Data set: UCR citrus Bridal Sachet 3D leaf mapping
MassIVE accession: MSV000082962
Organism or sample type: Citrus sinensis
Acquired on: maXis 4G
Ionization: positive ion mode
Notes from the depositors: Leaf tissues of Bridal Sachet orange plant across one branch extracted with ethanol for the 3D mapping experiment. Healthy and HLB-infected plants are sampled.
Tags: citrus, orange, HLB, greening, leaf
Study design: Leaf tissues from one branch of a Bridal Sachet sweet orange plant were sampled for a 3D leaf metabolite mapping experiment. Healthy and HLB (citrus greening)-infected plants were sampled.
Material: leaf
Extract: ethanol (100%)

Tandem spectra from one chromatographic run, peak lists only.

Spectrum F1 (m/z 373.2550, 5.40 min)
373.256(1000)
371.237(143)
371.127(48)
360.067(54)
348.882(60)
344.072(57)
343.075(48)
342.664(38)
317.019(60)
300.057(57)
272.930(54)
244.971(57)
224.941(54)
204.088(35)
137.064(79)
136.927(38)

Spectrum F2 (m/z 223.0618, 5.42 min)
223.063(1000)
216.966(85)
210.992(110)
209.079(106)
209.007(237)
207.032(309)
198.956(136)
193.002(72)
192.093(102)
180.951(93)
174.981(72)
165.126(119)
165.003(123)
164.090(169)
135.080(47)
132.887(153)

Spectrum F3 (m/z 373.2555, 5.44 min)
373.259(1000)
371.238(737)
361.127(95)
337.986(69)
330.047(80)
328.097(77)
327.071(73)
317.098(84)
317.068(117)
314.073(106)
293.983(88)
241.189(84)
229.078(88)
197.007(69)
178.994(88)
149.095(84)
148.989(91)
131.001(102)

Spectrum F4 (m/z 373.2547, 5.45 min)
373.254(1000)
371.241(788)
359.061(41)
357.097(58)
351.169(69)
343.074(46)
337.948(62)
326.999(41)
317.041(67)
315.101(55)
305.017(67)
296.976(58)
296.118(55)
266.981(76)
265.978(39)
226.928(62)
216.151(53)
191.014(55)

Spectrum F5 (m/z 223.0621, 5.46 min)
223.060(1000)
221.160(130)
215.984(191)
209.009(678)
208.028(165)
207.033(278)
207.016(183)
196.975(209)
187.136(191)
180.995(148)
180.954(122)
163.987(209)
159.972(217)
158.993(148)
155.029(209)
146.098(130)
138.999(244)
85.062(139)

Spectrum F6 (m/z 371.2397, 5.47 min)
371.236(1000)
355.198(24)
340.168(35)
329.184(32)
320.875(20)
319.218(22)
312.976(30)
305.111(34)
281.114(27)
275.196(22)
271.148(30)
254.168(23)
250.147(24)
189.043(20)
183.108(24)
177.137(23)
167.020(33)
149.012(22)

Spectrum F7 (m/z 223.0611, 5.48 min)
223.063(1000)
210.015(200)
209.008(168)
197.005(192)
172.040(232)
151.023(248)
137.004(96)
102.937(136)

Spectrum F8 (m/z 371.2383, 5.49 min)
371.238(1000)
369.222(45)
364.855(21)
361.954(44)
352.267(19)
349.236(23)
339.071(21)
316.008(22)
312.094(26)
311.102(28)
286.932(36)
277.103(21)
263.070(40)
253.051(23)
239.176(21)
230.180(22)
142.943(24)
126.051(36)

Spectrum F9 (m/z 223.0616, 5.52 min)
209.007(1000)
208.039(253)
207.033(678)
181.026(276)
177.957(184)
149.018(322)

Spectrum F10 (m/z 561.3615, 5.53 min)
561.358(1000)
559.353(187)
558.403(58)
552.868(69)
525.662(56)
516.179(60)
499.504(48)
498.027(45)
492.998(56)
349.269(54)
347.023(47)
323.175(56)
315.084(45)
267.154(45)
261.991(52)
134.102(67)
121.091(45)
117.095(62)

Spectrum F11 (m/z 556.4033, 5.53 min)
554.395(258)
548.010(412)
543.991(444)
539.380(660)
430.194(289)
371.106(320)
344.888(258)
298.208(330)
291.221(299)
279.065(258)
247.924(268)
231.163(248)
223.064(258)
223.028(299)
175.131(938)
131.945(248)
117.089(1000)
115.062(320)

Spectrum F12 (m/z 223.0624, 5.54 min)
223.062(1000)
217.003(97)
209.016(171)
207.030(134)
206.968(100)
205.183(78)
200.982(126)
199.008(71)
197.052(134)
197.030(197)
196.979(86)
195.122(71)
190.995(71)
178.963(97)
177.021(74)
148.041(74)
132.959(67)
131.001(234)

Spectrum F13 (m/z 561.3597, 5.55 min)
561.357(1000)
559.410(43)
559.333(47)
559.182(43)
536.507(31)
525.884(33)
517.204(61)
484.359(32)
447.154(33)
440.129(39)
433.779(36)
425.081(31)
367.791(43)
275.201(41)
268.134(29)
237.956(29)
210.115(32)
204.928(33)

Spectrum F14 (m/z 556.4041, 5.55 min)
556.412(1000)
554.653(190)
554.208(211)
521.367(204)
486.679(190)
477.291(211)
469.969(197)
416.508(204)
386.469(268)
379.214(253)
277.134(204)
249.045(211)
176.143(176)
171.095(190)
137.057(232)
117.087(296)
116.077(246)
115.068(232)

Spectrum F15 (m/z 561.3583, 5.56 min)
561.358(1000)
559.335(47)
547.338(38)
545.221(34)
542.403(34)
517.801(40)
507.500(62)
470.998(32)
433.033(30)
417.821(40)
371.227(34)
319.208(32)
234.187(30)
210.159(34)
175.125(33)
165.083(36)
119.084(38)
91.050(40)

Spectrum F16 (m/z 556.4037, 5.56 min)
556.397(1000)
536.748(209)
521.342(194)
474.270(201)
455.913(209)
435.303(338)
415.997(201)
409.985(223)
349.255(194)
291.217(194)
288.897(187)
234.180(259)
175.130(676)
173.117(331)
131.041(259)
117.103(194)
115.089(230)
107.082(194)

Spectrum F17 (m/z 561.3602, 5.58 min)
561.361(1000)
559.741(50)
559.392(58)
559.341(129)
558.937(46)
527.521(108)
503.133(52)
495.288(50)
490.674(50)
484.000(46)
482.093(52)
418.676(73)
380.227(52)
321.985(67)
303.225(48)
233.176(46)
164.941(52)
133.089(52)

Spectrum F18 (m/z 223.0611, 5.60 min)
223.064(832)
219.039(247)
210.009(360)
209.012(1000)
207.170(315)
207.034(641)
196.969(315)
195.071(214)
193.030(225)
190.997(191)
179.962(247)
177.002(348)
172.952(191)
159.968(236)
151.020(337)
118.090(393)

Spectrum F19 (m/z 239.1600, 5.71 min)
239.160(1000)
226.063(134)
198.967(106)
193.121(110)
183.058(98)
159.025(102)
150.967(65)
149.134(94)
135.077(65)
133.103(98)
129.050(73)
119.082(94)
118.083(163)
83.078(65)
81.032(171)

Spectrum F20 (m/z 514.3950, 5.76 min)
512.395(302)
498.360(236)
497.358(434)
494.269(264)
461.962(264)
432.879(255)
391.020(245)
291.217(405)
248.191(236)
242.960(245)
235.073(226)
233.170(368)
215.105(349)
189.146(236)
177.138(292)
163.027(283)
133.083(236)
117.090(1000)

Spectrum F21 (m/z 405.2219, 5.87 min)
405.219(1000)
403.083(71)
396.781(89)
367.179(135)
357.106(128)
343.126(85)
299.115(170)
299.016(89)
292.988(99)
260.071(64)
249.075(60)
237.049(64)
229.042(78)
228.116(74)
227.052(74)
161.141(106)
161.081(64)
131.986(117)

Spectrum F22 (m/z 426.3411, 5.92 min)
410.314(242)
410.260(130)
409.312(1000)
407.309(100)
293.242(145)
291.210(193)
236.066(100)
233.056(126)
218.150(104)
217.184(119)
209.083(100)
176.135(119)
175.135(346)
161.098(126)
155.092(100)
117.089(643)
117.068(104)
101.096(401)

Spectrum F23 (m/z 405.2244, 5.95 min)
405.222(1000)
403.145(49)
402.662(61)
390.093(96)
375.065(72)
373.090(61)
373.011(74)
357.065(41)
351.900(43)
347.072(41)
318.949(55)
301.927(55)
299.156(43)
231.084(49)
202.104(41)
177.143(45)
167.027(65)
117.091(123)

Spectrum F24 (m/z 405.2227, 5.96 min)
405.225(1000)
395.166(54)
372.086(52)
324.945(62)
282.981(71)
262.935(45)
231.080(47)
225.912(56)
193.113(75)
186.120(54)
184.132(62)
177.050(60)
177.000(47)
149.014(47)
143.092(73)
133.083(77)
117.100(92)
117.090(92)

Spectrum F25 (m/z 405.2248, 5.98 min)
405.222(1000)
390.088(333)
347.066(465)
332.035(219)
326.225(246)
325.218(360)
321.119(193)
317.044(228)
281.177(254)
278.992(237)
270.087(210)
268.938(193)
265.146(210)
263.065(263)
261.035(193)
238.046(184)
169.010(404)
146.991(184)

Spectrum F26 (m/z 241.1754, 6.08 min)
241.177(302)
232.050(75)
227.032(98)
226.039(98)
225.043(75)
183.136(179)
177.104(55)
170.990(63)
168.118(84)
153.086(357)
142.063(176)
139.071(455)
131.001(66)
122.055(61)
110.068(135)
109.061(66)
99.038(58)
81.030(1000)

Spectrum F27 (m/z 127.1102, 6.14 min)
127.111(1000)
97.098(76)
96.088(76)
95.085(562)
85.061(89)

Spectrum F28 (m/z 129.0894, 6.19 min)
129.089(1000)
126.034(42)
112.081(82)
111.115(80)
111.079(295)
111.035(35)
100.036(44)
97.064(315)
87.079(24)
81.071(40)
80.057(25)
79.056(48)

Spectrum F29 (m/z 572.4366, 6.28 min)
572.437(1000)
559.372(213)
527.505(175)
461.698(109)
461.275(123)
422.925(118)
309.188(114)
288.980(137)
273.209(152)
238.990(118)
233.176(379)
227.139(137)
193.057(142)
178.060(109)
175.127(118)
128.065(166)
124.080(194)
117.087(232)

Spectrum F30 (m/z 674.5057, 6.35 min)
674.513(1000)
658.481(215)
657.474(315)
618.152(188)
462.765(181)
451.005(168)
446.037(208)
439.263(228)
425.319(174)
349.257(174)
317.065(174)
298.912(181)
273.105(181)
233.171(591)
193.118(322)
176.135(289)
175.132(329)
127.012(174)

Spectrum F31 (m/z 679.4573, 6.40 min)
679.465(1000)
676.515(101)
663.284(59)
640.944(59)
509.950(73)
390.238(68)
354.258(65)
353.277(59)
337.138(62)
337.095(59)
329.915(56)
320.102(76)
302.178(107)
266.919(68)
261.218(76)
175.151(73)
131.001(130)
109.099(56)

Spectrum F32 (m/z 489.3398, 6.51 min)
489.337(1000)
487.319(201)
487.275(65)
487.248(52)
451.235(50)
437.247(41)
392.458(50)
366.197(48)
359.170(45)
356.907(45)
326.031(69)
288.906(43)
279.120(39)
269.070(52)
253.142(45)
177.122(41)
164.020(91)
111.055(52)

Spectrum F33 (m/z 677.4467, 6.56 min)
677.447(1000)
675.420(95)
675.377(50)
614.023(43)
611.860(50)
596.260(55)
535.616(55)
507.255(40)
483.654(76)
445.969(62)
385.768(45)
309.200(52)
257.100(43)
256.856(43)
213.971(38)
201.158(62)
176.137(95)
117.087(73)

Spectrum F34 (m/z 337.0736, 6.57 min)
337.074(1000)
333.842(12)
302.066(15)
296.884(12)
284.022(13)
245.992(15)
243.002(11)
227.041(28)
226.068(16)
226.044(67)
225.064(31)
222.045(22)
196.879(20)
195.033(25)
187.028(15)
167.063(20)
130.998(30)
98.104(27)

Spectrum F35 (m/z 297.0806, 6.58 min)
285.023(77)
284.028(275)
283.028(1000)
282.047(72)
281.049(233)
268.990(72)
267.998(137)
266.997(677)
265.014(123)
248.986(126)
229.016(70)
227.019(146)
226.040(147)
225.040(382)
223.025(94)
209.015(92)
191.004(88)
91.058(78)

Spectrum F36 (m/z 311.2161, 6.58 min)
299.056(150)
283.036(98)
275.202(98)
268.913(88)
227.019(317)
225.040(1000)
223.128(203)
223.063(258)
210.082(95)
209.006(330)
207.029(127)
191.003(95)
186.028(121)
183.028(88)
180.108(88)
151.072(88)
151.023(88)
107.045(131)

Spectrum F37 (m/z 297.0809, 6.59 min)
297.081(88)
285.027(145)
284.030(256)
283.029(1000)
282.045(76)
281.050(533)
268.994(70)
267.997(141)
266.999(822)
266.024(86)
265.017(122)
248.988(182)
229.001(102)
227.022(107)
226.040(88)
225.042(606)
209.008(239)
191.000(89)

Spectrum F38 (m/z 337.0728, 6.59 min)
337.073(1000)
335.069(34)
315.143(12)
300.059(11)
299.061(27)
243.019(17)
233.040(13)
227.043(25)
226.047(17)
225.039(27)
224.066(15)
224.025(13)
223.065(24)
223.037(13)
196.034(22)
187.032(12)
161.131(11)
151.023(11)

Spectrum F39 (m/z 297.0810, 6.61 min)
297.078(193)
285.033(189)
284.032(215)
283.029(1000)
282.050(177)
281.047(357)
268.993(124)
267.997(166)
266.997(787)
265.019(89)
248.985(107)
227.025(115)
226.044(82)
225.042(395)
223.033(66)
213.014(72)
209.008(112)
207.030(63)

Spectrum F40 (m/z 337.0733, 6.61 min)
337.074(1000)
335.065(41)
332.252(36)
310.997(24)
299.063(86)
289.086(34)
288.010(24)
286.956(36)
275.140(28)
261.997(27)
230.007(21)
227.044(31)
225.067(21)
224.060(24)
223.070(44)
179.140(24)
151.992(27)
118.995(24)

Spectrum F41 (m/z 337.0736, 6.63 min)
337.074(1000)
317.018(30)
305.213(23)
302.074(44)
301.102(59)
287.179(53)
286.023(37)
285.178(37)
263.013(43)
250.973(32)
241.004(57)
228.054(23)
225.059(23)
200.976(53)
174.126(32)
169.011(28)
151.006(35)
149.010(37)

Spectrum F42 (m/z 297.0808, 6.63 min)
285.028(141)
284.031(203)
283.029(1000)
281.051(266)
267.120(98)
266.997(629)
250.950(90)
248.981(98)
239.058(98)
226.045(227)
225.047(191)
223.035(145)
223.011(113)
197.025(90)
195.037(94)
186.030(137)
181.157(94)
102.091(102)

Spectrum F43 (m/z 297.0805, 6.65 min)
297.077(450)
283.164(750)
283.032(425)
270.988(525)
267.134(700)
267.002(625)
257.000(500)
240.986(500)
227.018(625)
219.030(550)
212.013(600)
206.970(500)
204.108(1000)
195.014(450)
193.118(500)
186.031(675)
185.043(725)
91.058(825)

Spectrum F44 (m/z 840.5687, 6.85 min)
840.561(1000)
837.455(106)
824.547(78)
823.529(153)
749.012(71)
706.863(61)
704.637(73)
629.403(64)
627.421(68)
611.293(64)
553.302(64)
481.263(71)
233.184(85)
193.072(71)
177.117(167)
133.084(254)
89.054(122)
87.045(85)

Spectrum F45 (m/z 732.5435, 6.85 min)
732.552(1000)
729.413(419)
715.512(570)
531.140(384)
515.364(337)
501.335(523)
434.910(291)
386.469(302)
362.389(372)
283.176(349)
264.947(326)
233.170(267)
227.024(430)
180.985(302)
175.129(814)
175.101(279)
161.043(267)
117.091(500)

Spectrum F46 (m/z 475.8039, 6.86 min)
467.289(503)
350.337(269)
338.252(235)
327.218(356)
326.209(262)
326.050(255)
304.192(295)
254.140(356)
243.146(235)
232.134(248)
226.124(235)
199.118(269)
191.106(248)
183.136(235)
177.110(543)
175.091(275)
133.083(1000)
91.039(235)

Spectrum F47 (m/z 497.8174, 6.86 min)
495.320(297)
489.803(179)
489.310(345)
482.264(205)
478.318(240)
327.194(236)
276.158(262)
261.120(197)
239.145(227)
210.114(463)
188.099(179)
178.113(179)
177.113(367)
175.097(210)
166.085(179)
146.095(214)
133.082(865)
89.059(1000)

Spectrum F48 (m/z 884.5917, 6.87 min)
884.594(1000)
869.574(115)
867.569(340)
836.074(140)
794.524(102)
717.491(115)
586.824(115)
500.296(149)
416.995(102)
321.239(123)
300.196(115)
291.195(94)
227.179(145)
208.120(106)
177.114(289)
133.082(387)
97.024(94)
87.042(111)

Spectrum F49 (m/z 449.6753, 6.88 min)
449.670(1000)
447.330(107)
444.188(99)
442.795(130)
441.160(397)
433.657(125)
429.103(91)
412.148(120)
326.204(94)
243.036(132)
238.102(117)
221.138(99)
177.033(320)
133.083(127)
131.067(138)
130.048(964)
84.043(234)
76.038(184)

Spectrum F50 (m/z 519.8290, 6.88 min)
519.825(385)
511.815(542)
509.337(512)
503.301(319)
500.831(343)
500.329(331)
437.238(283)
370.231(554)
345.744(277)
254.141(392)
232.125(668)
210.115(337)
199.123(892)
188.102(283)
177.109(1000)
142.089(380)
133.082(819)
89.057(687)

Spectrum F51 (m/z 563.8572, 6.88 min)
563.852(305)
561.379(310)
555.840(310)
555.346(472)
552.864(467)
525.292(300)
437.228(437)
295.685(289)
276.152(305)
265.158(269)
232.126(335)
221.137(330)
199.123(447)
177.115(391)
175.092(320)
147.086(411)
133.083(1000)
89.062(553)

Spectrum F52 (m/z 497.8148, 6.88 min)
489.307(457)
486.840(509)
482.270(388)
481.256(526)
467.785(319)
459.259(483)
433.758(319)
346.925(388)
304.698(310)
254.145(422)
241.146(319)
232.130(733)
188.100(759)
178.114(319)
177.112(466)
147.078(561)
133.083(1000)
89.058(483)

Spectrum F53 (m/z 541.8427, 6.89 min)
533.827(271)
533.321(809)
476.310(421)
395.483(257)
393.208(453)
348.216(294)
265.163(294)
254.132(248)
243.146(500)
239.150(238)
232.126(266)
221.138(556)
210.114(378)
188.103(271)
177.110(799)
166.093(257)
133.084(907)
89.060(1000)

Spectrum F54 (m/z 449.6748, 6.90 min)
449.675(1000)
444.226(74)
441.664(88)
441.167(95)
433.214(86)
427.235(99)
418.150(99)
412.671(88)
395.156(86)
315.206(83)
274.109(74)
243.043(72)
214.126(95)
177.035(117)
171.074(142)
131.052(81)
130.050(683)
84.046(173)

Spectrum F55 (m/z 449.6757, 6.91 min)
449.676(1000)
445.306(140)
441.671(118)
441.156(241)
440.668(140)
426.050(127)
418.999(154)
418.674(158)
391.242(171)
366.651(136)
309.198(162)
308.948(123)
289.095(118)
289.053(114)
285.077(118)
159.118(154)
151.010(219)
130.048(298)

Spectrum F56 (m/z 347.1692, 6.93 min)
347.170(1000)
345.058(65)
338.171(90)
306.926(65)
293.987(62)
293.049(65)
274.922(54)
273.035(68)
266.142(54)
260.042(96)
258.931(76)
231.015(54)
228.060(71)
161.128(68)
158.994(73)
157.098(68)
156.035(161)
149.013(62)

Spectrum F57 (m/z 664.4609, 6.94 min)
664.461(1000)
662.940(177)
649.443(114)
647.445(114)
615.223(186)
491.662(118)
457.033(114)
443.096(118)
436.876(118)
375.049(127)
277.212(159)
233.201(114)
224.933(114)
175.089(127)
169.007(127)
165.085(186)
133.080(132)
115.019(132)

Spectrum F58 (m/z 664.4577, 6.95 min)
664.463(1000)
662.294(131)
621.013(121)
574.058(121)
560.870(161)
521.357(181)
469.664(221)
380.170(151)
373.025(136)
330.033(166)
277.217(211)
262.095(151)
179.032(136)
157.083(116)
133.079(246)
124.127(116)
93.057(121)
87.042(146)

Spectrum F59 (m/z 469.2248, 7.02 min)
469.222(124)
466.284(227)
462.215(127)
461.223(108)
460.769(120)
460.725(614)
460.221(1000)
423.488(116)
421.330(135)
359.145(120)
322.113(191)
316.113(124)
299.121(120)
277.215(159)
183.104(131)
177.099(131)
173.119(139)
80.054(127)

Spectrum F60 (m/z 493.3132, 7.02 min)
493.309(1000)
485.531(107)
473.342(131)
423.161(75)
369.057(79)
356.185(91)
345.172(75)
281.180(95)
255.107(131)
249.107(87)
243.000(79)
223.143(91)
223.127(83)
201.018(107)
177.125(123)
177.102(79)
172.119(95)
168.981(119)
